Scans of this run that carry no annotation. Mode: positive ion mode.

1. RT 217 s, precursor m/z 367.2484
365.1931  100
251.1257  99
293.1343  36
233.1124  34
167.0715  30
349.1964  28
252.1312  20
261.0882  19
130.0732  16
309.1695  16
123.0784  16
177.0910  16
128.0584  14
221.0975  14
121.0625  14
335.1848  13
206.0693  13
237.0813  13
291.1549  13
185.1098  13
234.1184  12
153.0877  12

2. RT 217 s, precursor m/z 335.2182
141.0663  100
157.0977  99
95.0809  95
201.2028  94
319.1467  89
221.0801  82
333.0609  79
201.1323  78
319.2142  72
333.1402  72
115.0549  70
233.1468  70
57.0566  68
125.0594  67
170.1063  67
186.1239  67
148.1237  65
188.0714  65
297.1414  65
110.0733  63
135.0817  63
251.1246  63

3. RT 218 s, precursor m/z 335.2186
191.1080  100
333.1711  96
137.0576  90
111.1506  67
165.0775  67
293.8601  63
121.1128  60
171.0362  60
122.0557  58
128.0639  58
175.0751  58
144.0786  56
146.1050  56
163.1429  56
167.0367  56
108.0135  54
122.9669  54
205.1143  54
235.1796  54
297.2102  54
149.0546  53
162.0627  53

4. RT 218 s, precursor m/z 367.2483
365.1943  100
349.2044  60
251.1259  50
185.1140  25
365.1502  25
347.1843  21
281.1073  21
293.1389  21
109.0632  20
105.0702  19
175.1112  19
211.0640  19
205.1230  17
209.1196  17
277.0813  16
173.1518  15
309.1027  15
265.1476  14
267.0706  14
277.1480  14
173.1001  14
193.0758  14

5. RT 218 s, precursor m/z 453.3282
451.2650  100
435.2720  30
436.2717  29
435.2326  20
393.2162  20
269.1762  17
225.1453  16
251.1216  16
319.2037  16
267.1215  16
95.0500  16
157.1035  16
233.0832  15
337.1595  15
121.1019  15
186.0860  15
437.2204  15
138.0633  14
205.1212  14
191.1040  13
281.1410  13
434.2604  13

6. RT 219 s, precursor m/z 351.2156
351.2140  100
235.0964  26
236.0966  12
349.1597  12
293.1855  10
349.2017  9
333.2064  8
277.1095  8
109.0283  6
149.0956  6
95.0867  6
163.1111  5
231.1711  5
293.1360  4
199.0955  4
177.0903  4
211.1371  4
145.1094  4
173.0574  4
310.6915  4
287.1355  4
331.1870  4

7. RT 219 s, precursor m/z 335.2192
239.0773  100
153.0871  86
333.1613  81
177.0194  79
251.1204  71
132.0938  70
156.0960  70
229.0740  69
68.0654  66
303.1147  66
117.0484  65
132.0755  64
198.0979  64
113.9624  60
194.0853  60
128.0606  59
178.1191  59
225.1160  59
109.0659  58
186.0502  58
205.1311  58
277.1455  58

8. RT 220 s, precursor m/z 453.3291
451.2598  100
435.2746  16
177.0600  15
129.0676  14
433.2536  12
436.2952  12
119.0860  11
123.0439  11
273.1346  10
249.1417  9
165.0889  9
280.1562  9
269.0945  9
319.1429  9
337.1604  9
182.1490  9
245.0459  9
177.1252  9
269.1580  9
432.2282  9
147.0448  8
208.0683  8

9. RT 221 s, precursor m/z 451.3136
435.2706  100
449.2472  80
433.2548  59
267.1616  41
393.2276  38
251.1206  37
435.2276  36
449.2086  35
277.1375  31
237.1168  30
163.0700  28
335.1861  26
249.1470  25
267.1145  25
121.0630  24
303.1557  23
306.1251  23
109.0614  23
337.1676  23
434.2547  22
295.1490  21
407.2375  19

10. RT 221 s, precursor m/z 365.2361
363.2150  100
349.1992  83
167.0671  73
363.1763  62
157.0999  55
347.1767  54
191.1023  52
307.1412  47
131.0845  41
182.0835  38
101.0627  35
217.1262  35
80.0605  35
150.0877  34
150.0706  34
219.0055  33
161.0964  32
123.0597  32
227.1407  32
84.9349  31
189.1824  31
213.0724  31

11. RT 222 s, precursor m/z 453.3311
451.2647  100
433.2410  14
351.2090  14
435.2663  14
181.1196  11
151.0784  11
166.0891  11
157.0998  11
191.1006  11
390.2226  10
109.0634  10
155.0653  10
123.0789  10
163.1093  10
393.2355  10
333.1651  9
215.0887  9
185.1128  9
193.1196  9
450.2111  9
205.1263  8
434.2237  8

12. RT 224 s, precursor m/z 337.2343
335.1813  100
141.0698  35
159.1168  28
157.0845  27
335.1453  20
143.0821  19
148.0821  16
105.0677  15
178.1320  15
198.0807  15
171.1136  15
192.0844  15
96.9982  14
131.0873  14
129.0668  14
133.0997  14
154.0700  14
197.1191  14
335.1098  14
135.1183  14
195.1012  14
233.1613  14

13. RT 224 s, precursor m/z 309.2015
105.0703  100
195.0685  95
293.1606  69
207.0805  67
107.0523  66
109.9624  66
156.0982  65
157.1060  64
158.1046  64
159.1154  62
206.1229  62
131.0975  60
141.0709  59
109.0655  58
121.1058  58
123.0922  58
124.1113  58
129.0703  58
149.0951  58
163.0763  58
263.1315  58
124.9902  57

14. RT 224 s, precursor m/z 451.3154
435.2664  100
449.2480  72
436.2723  43
184.0714  42
107.0809  39
391.2013  38
393.2186  33
157.1010  32
191.1051  32
351.2116  32
183.1150  31
143.0830  31
251.1274  30
431.2035  30
434.2137  30
151.0356  30
433.2580  30
153.0653  29
109.0633  29
223.0974  28
358.1983  28
161.0940  27

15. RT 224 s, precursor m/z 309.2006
105.0755  100
142.0883  88
149.0994  83
109.0730  81
133.0692  80
307.1724  78
265.1891  77
119.0932  73
145.1041  72
167.0787  67
141.0813  61
155.0434  58
126.0418  57
161.1062  57
147.0500  53
189.1297  51
93.0395  50
181.0587  50
130.0852  48
163.1148  48
151.0474  45
195.1124  45

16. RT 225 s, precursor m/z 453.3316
451.2925  100
435.2931  25
433.2752  16
335.1686  15
253.1205  10
436.2988  10
209.1328  10
279.1588  10
271.1870  9
157.0971  9
249.1591  9
311.1643  9
191.1165  8
450.2524  8
175.1171  8
392.2301  8
159.0823  8
167.0811  8
165.1116  7
167.0554  7
275.1705  7
174.2063  7

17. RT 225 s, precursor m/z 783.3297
157.1107  100
411.2764  84
247.1512  84
440.1699  79
337.2314  76
367.2264  76
223.1450  76
209.1329  74
435.2615  73
181.0623  73
315.2122  71
405.2406  71
167.0795  70
162.1469  70
351.1471  70
437.2932  70
149.1043  69
207.0764  69
423.2579  68
121.1079  66
189.0641  65
451.2742  64

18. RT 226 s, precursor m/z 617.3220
351.2388  100
105.0761  76
176.0437  73
168.0844  68
167.0778  65
277.2031  60
293.1858  57
305.1521  57
349.2235  55
123.0519  52
181.0589  50
335.1128  49
107.0539  49
173.1031  48
614.3972  46
237.1168  44
167.1121  43
265.1494  43
391.1920  42
209.1304  42
353.2371  42
169.0870  41

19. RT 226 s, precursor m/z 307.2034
131.0567  100
107.0532  63
159.0892  50
173.1037  30
109.0658  26
128.0672  25
305.1520  24
153.0739  22
187.1167  19
162.1520  17
193.1796  17
112.9644  17
221.1060  16
149.8596  15
120.0969  15
179.1065  15
107.0982  15
216.1663  15
133.0818  14
153.0533  14
213.1334  14
178.0409  14

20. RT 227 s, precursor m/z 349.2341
347.2032  100
221.1183  91
291.1733  81
99.0512  78
199.0617  76
333.2163  76
119.0909  74
249.1231  70
116.8352  67
142.0843  63
248.9836  56
173.0682  55
319.1653  55
251.1471  54
97.0682  53
107.0914  53
137.1047  53
72.0281  52
181.1068  52
225.1517  52
117.0825  50
135.0910  50

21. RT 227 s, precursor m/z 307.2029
131.0491  100
107.0484  74
105.0698  24
172.0970  23
145.0629  23
103.0530  22
131.0858  22
147.0838  21
173.0964  20
187.1143  20
133.0650  19
157.1028  19
147.1145  19
155.0851  19
159.0808  18
158.0708  17
265.1723  17
123.0791  17
128.0620  17
132.0531  15
119.0837  14
115.0731  14

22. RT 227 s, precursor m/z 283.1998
107.0486  100
108.0522  32
147.0801  30
165.0659  15
132.0526  15
105.0712  14
141.0699  13
115.0546  13
153.0694  12
199.0729  12
211.0707  11
61.9910  9
121.0668  9
91.0574  8
120.0339  8
124.9459  8
144.0600  8
112.9689  8
206.0633  8
161.0942  7
120.0905  7
145.0676  7

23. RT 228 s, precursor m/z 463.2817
107.0481  100
131.0499  67
173.0597  49
171.0821  45
145.0668  45
183.1002  43
131.0868  40
149.0601  39
133.0622  39
449.2575  38
144.0569  35
461.2106  35
161.0919  32
151.0735  29
207.0997  28
251.1268  28
147.0789  27
187.1127  27
174.0642  27
197.0625  27
215.0695  27
189.1261  26

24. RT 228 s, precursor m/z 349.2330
319.1513  100
153.0901  90
207.1282  87
191.0828  83
204.1125  83
347.1844  82
333.2021  72
223.0916  70
154.1986  62
183.0652  60
259.0854  56
129.0647  55
147.0894  55
173.0560  53
233.0766  53
53.0686  52
107.0511  52
121.0673  52
161.1422  52
163.1136  52
178.0924  52
199.1150  52

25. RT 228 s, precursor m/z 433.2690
107.0499  100
131.0491  86
173.0611  55
144.0549  42
225.1115  42
249.1444  31
157.0647  30
181.0516  29
203.0729  29
149.0621  28
224.0937  28
147.0783  26
133.0661  25
319.1424  24
159.0785  24
307.1695  23
189.1263  21
134.0711  20
174.0628  20
417.2488  20
377.2242  20
107.0842  20

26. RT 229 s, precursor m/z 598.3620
184.0732  100
125.0007  15
185.0762  14
595.3401  14
167.0686  12
596.3358  8
598.3635  8
309.1704  6
481.2807  6
133.0997  6
428.2045  5
337.2039  5
391.2006  5
175.1101  5
107.0480  5
281.1261  5
304.1541  5
308.1764  5
173.0595  4
539.3151  4
421.1828  4
111.0412  4

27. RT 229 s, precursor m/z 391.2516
373.2014  100
389.2493  90
251.1243  83
333.1673  57
374.2016  53
169.1033  47
109.0642  46
95.0860  45
389.1887  45
249.1587  42
213.1137  41
209.1139  40
143.0885  40
117.0914  37
252.1256  37
375.2033  37
157.0802  37
165.0893  36
171.1134  36
111.0984  36
148.1042  36
225.1070  32

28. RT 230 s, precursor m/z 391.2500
389.2535  100
251.1289  60
333.1649  60
227.1300  57
205.0797  46
163.1164  41
335.1735  40
375.2112  36
148.0773  35
235.0854  34
389.1937  34
207.0989  33
175.1116  31
145.1137  30
149.0397  30
329.2020  29
94.0385  28
137.0544  28
217.1528  27
221.1073  27
304.1505  27
149.0577  27

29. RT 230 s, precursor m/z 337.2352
335.1846  100
119.0832  32
277.1829  21
149.0567  21
209.1041  16
335.2658  16
145.1039  16
146.0710  15
161.0993  15
173.0965  15
89.9684  15
170.1113  15
126.0821  14
233.1282  14
165.0556  14
121.0642  13
157.0863  13
236.8195  13
250.1294  13
335.2219  13
125.0859  13
142.1087  13

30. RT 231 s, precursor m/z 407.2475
251.1264  100
293.1367  40
233.1168  27
265.1454  26
252.1297  24
157.0991  20
405.1678  19
294.1412  19
123.0781  18
225.1121  18
177.0943  16
167.0680  16
291.1581  16
105.0698  15
131.0878  15
205.1198  14
389.1857  14
258.0504  14
347.2221  14
185.0941  13
207.0979  12
149.0976  12

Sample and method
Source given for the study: LapTop
Instrument: maXis
Study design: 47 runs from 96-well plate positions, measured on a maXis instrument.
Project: LapTop v2
